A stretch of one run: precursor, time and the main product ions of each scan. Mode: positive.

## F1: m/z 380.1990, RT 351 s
149.101:74 149.113:68 231.181:61 240.199:51 256.146:100 298.150:84 298.162:95 301.228:50 338.220:55 363.242:54

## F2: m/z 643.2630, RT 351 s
336.085:39 345.129:32 458.173:39 563.256:26 564.930:31 569.356:27 575.088:28 583.269:27 611.256:100 612.247:32

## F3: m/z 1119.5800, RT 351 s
421.347:100 422.348:21 439.358:24 440.353:12 597.386:21 598.403:32 601.411:15 601.433:17 602.411:31 1103.442:13

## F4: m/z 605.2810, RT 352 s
120.084:7 247.181:100 248.196:7 331.762:8 371.123:11 438.686:9 440.187:7 524.709:9 573.281:34 588.236:8

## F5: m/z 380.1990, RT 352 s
162.062:29 209.107:26 231.182:32 256.142:63 256.152:48 269.108:23 298.156:100 299.152:19 338.222:36 363.161:21

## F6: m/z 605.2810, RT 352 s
180.109:10 229.051:14 247.183:100 248.183:10 303.755:9 402.302:14 412.194:8 573.284:9 582.902:10 588.382:21

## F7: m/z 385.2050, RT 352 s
109.102:17 133.104:16 137.102:21 154.123:100 172.133:75 197.127:15 267.118:13 272.183:11 282.243:10 325.202:66

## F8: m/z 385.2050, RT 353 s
109.101:18 133.103:13 137.095:12 151.111:19 154.124:100 155.129:21 172.134:94 183.107:18 197.128:15 325.200:72

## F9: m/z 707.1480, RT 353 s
330.169:4 446.224:8 586.299:4 629.135:4 642.986:6 650.283:6 668.219:5 684.997:4 689.306:4 707.156:100

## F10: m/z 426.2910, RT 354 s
165.093:4 166.118:6 184.137:36 202.152:15 266.222:6 284.222:100 285.228:20 316.127:4 408.307:5 426.286:8

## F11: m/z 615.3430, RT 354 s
133.086:69 143.085:50 144.074:59 421.348:53 439.356:53 526.308:53 561.086:100 567.091:64 576.715:61 612.334:54

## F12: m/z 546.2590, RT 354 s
104.107:54 184.073:100 184.081:27 185.073:6 185.082:8 259.114:6 462.319:6 486.289:7 528.273:15 529.149:6

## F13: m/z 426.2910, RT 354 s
100.112:5 142.122:6 166.120:10 184.136:38 202.144:19 266.212:10 284.223:100 285.227:12 408.313:17 409.323:6

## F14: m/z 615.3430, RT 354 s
89.069:53 147.122:56 177.115:58 270.164:65 343.089:96 385.230:52 412.264:88 453.123:100 518.276:55 613.334:56

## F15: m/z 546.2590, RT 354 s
104.109:71 184.073:100 185.086:10 196.138:11 256.049:11 327.256:9 422.829:12 528.276:12 529.263:9 529.381:10

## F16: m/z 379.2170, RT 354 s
170.118:25 207.068:19 235.135:26 261.200:23 270.205:56 271.215:17 279.207:36 297.124:20 319.153:19 379.212:100

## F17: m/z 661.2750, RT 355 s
389.141:23 450.204:20 450.222:25 451.224:36 507.199:21 508.205:53 538.223:100 539.228:61 540.233:34 661.284:21

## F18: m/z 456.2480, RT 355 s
162.136:15 175.147:22 232.090:18 273.075:14 279.081:16 357.194:16 397.329:14 410.265:24 410.279:100 439.333:19

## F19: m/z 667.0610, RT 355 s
120.080:46 227.184:59 274.184:56 331.062:59 453.340:48 482.308:44 538.911:70 635.259:100 636.243:81 657.998:51

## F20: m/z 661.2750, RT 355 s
343.153:31 461.196:39 467.338:26 506.195:74 508.207:31 538.218:100 539.224:50 572.217:59 601.277:30 602.229:27

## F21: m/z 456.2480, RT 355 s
133.106:43 225.782:29 342.269:27 396.328:28 397.344:24 410.267:100 410.328:27 411.274:57 420.249:32 425.200:28

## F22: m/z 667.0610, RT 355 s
114.096:37 228.162:54 261.058:27 418.146:57 426.241:34 457.750:50 464.814:30 510.381:32 562.235:37 635.262:100

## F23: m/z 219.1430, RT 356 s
105.069:24 119.086:33 121.103:37 133.100:27 145.102:29 159.117:36 163.115:26 203.142:100 203.154:26 204.148:22

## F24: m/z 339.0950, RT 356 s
81.076:4 149.137:3 161.061:11 237.138:3 241.196:4 267.068:100 268.071:20 303.112:5 321.115:28 322.110:3

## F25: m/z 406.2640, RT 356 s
114.091:100 196.166:51 196.180:39 264.140:47 306.211:49 313.036:63 319.232:71 363.216:44 388.288:52 389.210:57

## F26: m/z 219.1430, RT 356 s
91.056:34 93.072:33 105.070:48 117.071:28 119.082:26 119.089:72 121.102:36 133.103:66 159.127:26 203.143:100

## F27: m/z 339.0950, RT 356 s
133.068:6 152.147:5 161.056:9 161.069:13 267.068:100 268.069:15 271.722:4 303.109:7 321.112:16 321.124:5

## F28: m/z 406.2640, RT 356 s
77.039:41 109.071:47 114.093:100 304.768:62 313.030:46 313.779:64 347.107:48 389.122:47 389.198:43 406.261:62

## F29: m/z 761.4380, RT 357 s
145.048:72 191.182:25 203.181:25 207.187:24 247.170:46 367.268:32 437.338:100 437.360:52 438.353:82 455.361:38

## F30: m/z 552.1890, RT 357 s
89.058:7 149.025:100 193.052:45 194.052:5 237.077:11 281.102:50 369.687:4 409.229:9 473.137:4 517.292:4

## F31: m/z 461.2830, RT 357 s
126.134:52 128.033:69 171.101:42 182.124:37 207.072:36 211.161:39 265.116:66 369.829:100 416.279:35 444.282:44

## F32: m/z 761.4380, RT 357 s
120.083:14 145.050:100 239.123:15 247.170:26 263.156:21 364.226:20 437.348:57 599.389:15 695.764:19 729.355:14

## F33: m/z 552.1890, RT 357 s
133.085:11 149.024:100 193.049:50 237.081:22 281.102:45 281.116:12 282.106:15 297.118:7 473.163:10 552.192:7

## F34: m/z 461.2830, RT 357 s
128.033:52 207.072:27 248.186:22 253.124:100 253.138:25 254.119:52 262.197:24 335.126:22 342.188:29 424.253:22

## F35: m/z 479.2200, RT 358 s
72.082:21 100.114:26 166.057:19 186.151:100 202.107:66 207.068:22 214.147:25 265.109:49 266.108:21 461.217:21

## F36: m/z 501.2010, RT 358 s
180.065:3 254.136:3 353.213:3 354.191:17 355.200:2 393.236:4 437.226:100 438.226:13 438.241:8 483.213:2

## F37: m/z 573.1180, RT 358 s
228.160:74 251.195:45 255.062:42 304.204:52 309.116:46 326.674:46 375.307:87 420.824:64 460.237:100 469.709:48

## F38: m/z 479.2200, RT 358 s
149.032:14 166.059:21 186.152:100 202.106:49 202.116:22 214.144:15 265.108:19 266.108:45 279.116:15 479.219:18

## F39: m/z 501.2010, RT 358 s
153.079:3 180.060:4 254.131:2 254.152:2 354.181:5 354.195:12 393.239:3 437.227:100 438.232:17 483.222:5

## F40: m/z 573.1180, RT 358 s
244.204:32 275.205:29 340.250:37 346.122:29 414.085:27 442.211:100 489.196:36 490.241:35 513.255:34 555.354:51

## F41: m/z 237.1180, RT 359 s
91.055:59 93.070:71 105.070:31 107.086:65 117.069:48 119.086:33 121.065:65 131.087:35 135.081:100 181.088:31

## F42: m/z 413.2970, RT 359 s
151.113:18 251.093:34 251.108:18 291.088:19 313.211:17 314.191:17 327.122:17 331.149:25 331.166:21 367.174:100

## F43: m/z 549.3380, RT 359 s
109.102:47 184.074:100 226.192:54 251.095:45 265.110:46 365.158:58 392.253:50 411.145:70 532.300:47 533.283:47

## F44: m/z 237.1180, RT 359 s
91.055:56 93.070:70 105.071:28 107.087:59 117.070:62 119.087:34 121.066:62 131.087:23 135.081:100 159.118:28

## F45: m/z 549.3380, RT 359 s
89.066:25 104.110:14 184.071:13 196.173:12 251.096:22 291.157:12 324.131:17 378.775:18 448.909:31 549.343:100

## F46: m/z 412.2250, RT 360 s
117.073:42 149.023:50 189.056:55 240.197:45 262.102:43 267.122:54 326.287:48 367.179:100 395.229:53 398.323:49

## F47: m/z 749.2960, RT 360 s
448.191:16 449.192:6 464.183:10 465.187:5 466.195:3 467.205:3 569.240:11 570.246:2 587.251:100 588.254:33

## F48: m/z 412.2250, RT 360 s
95.088:57 175.149:32 251.101:54 281.128:35 331.162:46 341.251:51 367.181:100 367.195:66 373.209:32 379.304:33

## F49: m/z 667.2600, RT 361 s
133.083:3 144.078:6 166.092:4 188.103:6 221.147:3 464.196:3 591.265:4 635.248:100 636.250:31 636.295:7

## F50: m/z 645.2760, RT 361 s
448.190:61 450.205:37 460.189:47 490.197:75 491.206:30 492.209:26 522.222:34 523.224:26 613.266:100 614.275:44

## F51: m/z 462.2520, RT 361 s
128.032:10 128.040:10 210.117:9 253.133:7 254.120:20 336.129:8 369.241:12 387.251:7 444.274:100 445.280:30

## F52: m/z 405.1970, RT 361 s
189.054:62 207.075:100 207.086:58 220.143:44 224.115:63 225.085:57 259.146:68 277.103:48 344.257:56 356.233:44

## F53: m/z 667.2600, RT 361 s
133.086:8 133.095:7 144.075:6 166.092:6 210.114:8 417.112:7 591.264:9 635.250:100 636.232:9 636.260:14

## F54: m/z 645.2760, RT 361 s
337.122:32 448.181:31 448.198:31 449.198:35 450.201:53 460.187:40 490.197:100 492.215:49 522.232:30 613.268:90

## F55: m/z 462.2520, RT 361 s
128.036:24 128.048:5 210.114:7 254.120:9 335.128:5 369.248:10 387.249:7 444.272:100 444.289:20 445.276:35

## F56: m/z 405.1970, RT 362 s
109.066:15 114.090:15 207.088:17 224.106:27 306.185:26 324.189:15 347.151:13 364.195:13 365.205:35 405.194:100

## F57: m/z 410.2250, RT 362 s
111.047:37 137.060:100 137.070:37 147.118:42 207.071:43 242.049:35 277.186:53 333.210:40 373.148:34 374.658:35

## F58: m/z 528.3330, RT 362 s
100.117:66 104.108:61 240.047:59 336.221:100 385.090:77 422.352:59 456.151:87 465.564:61 493.231:61 512.297:85

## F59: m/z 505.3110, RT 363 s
128.042:8 133.091:15 135.093:7 156.083:9 349.155:7 365.124:100 366.125:8 417.233:8 446.206:7 488.272:13

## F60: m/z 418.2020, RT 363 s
156.076:34 209.147:26 218.191:29 275.176:36 321.182:100 323.023:35 373.197:41 378.719:35 388.238:30 418.208:50

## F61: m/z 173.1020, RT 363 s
91.057:46 105.068:24 115.051:36 115.056:30 116.065:43 119.089:21 128.068:31 129.070:65 131.087:100 143.088:56

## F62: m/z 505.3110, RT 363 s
89.062:32 275.727:20 295.106:21 365.120:71 366.129:27 393.205:19 402.265:23 425.848:16 481.272:20 505.318:100

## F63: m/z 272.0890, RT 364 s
144.079:64 155.057:34 155.072:48 245.109:80 255.086:54 255.096:57 257.088:52 257.099:71 270.103:38 270.113:100

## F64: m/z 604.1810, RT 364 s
165.135:94 225.176:45 381.164:69 429.277:100 445.327:43 513.475:43 545.917:47 587.225:69 587.306:43 595.418:65

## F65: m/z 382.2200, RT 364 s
117.972:33 182.048:37 194.053:38 250.114:100 277.157:31 290.157:31 311.221:33 346.229:32 364.240:42 382.224:42

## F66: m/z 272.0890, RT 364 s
129.053:22 142.065:33 155.059:46 155.075:23 245.109:48 255.094:77 256.099:100 257.091:33 257.105:53 270.107:30

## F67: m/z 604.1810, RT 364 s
120.091:100 236.103:56 291.201:56 350.137:59 390.087:53 429.276:84 474.866:64 485.151:65 550.450:60 588.110:67

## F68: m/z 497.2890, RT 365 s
100.113:100 114.095:75 130.052:52 137.030:51 213.204:74 276.737:43 283.245:64 393.215:59 397.305:82 436.346:48

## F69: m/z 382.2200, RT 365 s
89.067:36 105.069:43 147.118:32 182.048:32 250.112:48 301.092:35 327.113:35 364.239:38 366.141:98 382.223:100

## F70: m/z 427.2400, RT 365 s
112.093:59 142.127:100 242.215:73 281.155:57 284.222:65 296.233:99 314.233:79 338.164:60 387.189:75 410.216:59

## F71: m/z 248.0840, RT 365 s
55.061:8 105.071:6 119.084:5 147.053:8 218.098:100 219.107:7 232.122:8 233.119:46 234.120:8 246.138:7

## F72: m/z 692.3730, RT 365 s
284.091:70 301.156:80 319.164:64 367.178:93 368.191:57 489.205:57 491.109:68 595.344:100 627.625:56 669.454:75

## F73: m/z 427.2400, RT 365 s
142.122:66 207.070:27 220.170:26 242.217:100 314.237:40 328.112:34 346.663:29 381.120:27 384.202:28 410.285:42

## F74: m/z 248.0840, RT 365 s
79.055:6 93.072:4 117.071:4 172.077:5 205.104:6 218.098:100 219.098:10 219.109:15 232.119:13 233.121:71

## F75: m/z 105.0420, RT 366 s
65.040:7 65.044:8 77.037:100 77.044:28 78.040:6 79.043:7 79.056:8 90.052:16 102.052:7 103.057:19

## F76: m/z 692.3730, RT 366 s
293.119:4 367.185:5 388.144:4 395.155:4 435.262:4 633.279:4 652.951:5 674.437:4 675.363:5 692.382:100

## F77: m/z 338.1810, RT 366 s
107.094:4 145.072:4 174.129:7 201.151:8 210.088:4 232.140:5 267.064:4 267.077:4 292.207:100 293.209:22

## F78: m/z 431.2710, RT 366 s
114.094:33 267.033:100 267.076:26 371.251:47 385.077:75 387.092:80 397.931:27 413.061:28 414.062:35 414.309:33

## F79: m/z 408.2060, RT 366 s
273.900:54 331.160:33 332.228:27 349.176:34 367.172:37 390.226:100 390.244:42 391.205:26 398.817:39 408.211:50

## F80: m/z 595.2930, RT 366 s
281.102:9 297.141:11 367.180:100 367.197:22 393.292:10 411.686:10 421.072:17 438.329:14 538.396:13 595.299:22

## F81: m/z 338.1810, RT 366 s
133.100:3 159.124:4 173.133:6 174.135:10 201.156:10 247.159:6 255.078:5 279.068:4 292.207:100 293.210:16

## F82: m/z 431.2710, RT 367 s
223.075:18 265.244:21 267.033:100 268.032:25 293.050:43 371.195:22 385.064:23 387.079:29 387.096:40 413.078:31

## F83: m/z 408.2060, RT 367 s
81.071:33 114.094:76 260.049:44 264.241:37 289.179:35 367.178:100 368.181:40 390.225:64 390.250:45 408.209:78

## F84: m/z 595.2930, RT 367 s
187.072:91 248.124:89 367.187:99 379.655:94 398.204:97 421.076:100 474.201:83 532.199:91 577.385:92 578.282:99

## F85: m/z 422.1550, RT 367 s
149.021:100 149.029:85 150.030:33 159.119:21 177.175:17 207.067:75 237.197:26 257.043:15 329.260:29 381.197:30

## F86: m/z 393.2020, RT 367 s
109.071:40 128.075:33 185.132:45 207.110:32 211.143:33 225.155:33 290.067:34 349.204:36 375.295:48 375.306:100

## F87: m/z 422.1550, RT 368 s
123.118:20 147.119:23 149.021:100 149.031:83 161.130:19 201.163:18 207.066:76 208.073:19 283.076:18 329.247:61

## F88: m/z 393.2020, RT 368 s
123.083:29 139.068:34 262.210:44 274.181:30 301.231:40 331.231:32 375.186:46 375.299:77 376.281:31 393.197:100

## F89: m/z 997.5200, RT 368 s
421.347:100 422.349:29 439.359:30 440.364:8 481.386:6 675.425:43 676.414:8 851.458:37 852.463:25 997.532:10

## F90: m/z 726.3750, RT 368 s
247.183:3 439.240:3 572.305:2 694.357:100 695.365:34

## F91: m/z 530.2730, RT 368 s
174.084:59 193.086:56 354.133:61 389.211:60 420.256:78 457.463:57 473.199:58 476.143:100 513.166:64 513.240:56

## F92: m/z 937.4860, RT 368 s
133.105:5 259.200:6 403.341:22 404.342:11 421.349:100 422.349:18 422.366:9 615.397:5 919.470:5 937.484:27

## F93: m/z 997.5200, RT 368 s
421.347:100 422.350:18 439.361:20 440.366:7 499.394:5 675.422:35 676.439:6 851.457:26 852.465:15 997.524:13

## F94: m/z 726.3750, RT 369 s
247.187:3 572.295:3 603.322:3 691.415:3 694.362:100 694.409:5 695.362:32 695.395:7 708.873:3 709.332:2

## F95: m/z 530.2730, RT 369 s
159.080:48 161.065:49 168.148:85 182.131:45 185.086:50 219.140:89 240.108:100 274.129:57 347.201:51 427.200:43

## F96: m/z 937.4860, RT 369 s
335.076:12 404.342:8 421.346:100 422.359:9 515.268:11 625.976:9 862.963:10 919.489:10 920.480:10 937.483:12

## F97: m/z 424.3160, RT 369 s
172.132:6 225.180:4 239.156:2 254.212:100 255.215:10 255.230:3 406.197:2

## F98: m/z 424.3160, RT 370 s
109.102:3 154.129:4 172.134:4 173.132:3 194.125:3 254.212:100 255.209:7 255.220:8 265.195:3 309.154:3

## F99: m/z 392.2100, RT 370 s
114.095:50 224.091:100 291.202:39 293.154:41 311.237:49 312.200:37 317.215:41 335.192:84 356.068:49 392.205:72

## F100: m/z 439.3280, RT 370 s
114.093:41 119.084:100 121.103:36 123.119:41 147.121:45 149.138:71 211.154:40 421.231:54 421.359:69 422.285:36

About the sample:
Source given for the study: cover crops
Preparation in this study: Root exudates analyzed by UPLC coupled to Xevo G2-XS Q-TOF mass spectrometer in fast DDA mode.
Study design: Root exudates of about 19 cover crop species were profiled by untapped LC-MS/MS in data-dependent acquisition mode. Each species has about three replicates, alongside pooled QC and blank samples. The design supports comparing exudate profiles between species.
Material: root exudate
Project: CoverCrop RootExudates LCMS/MS DDA
Tags: cover crops
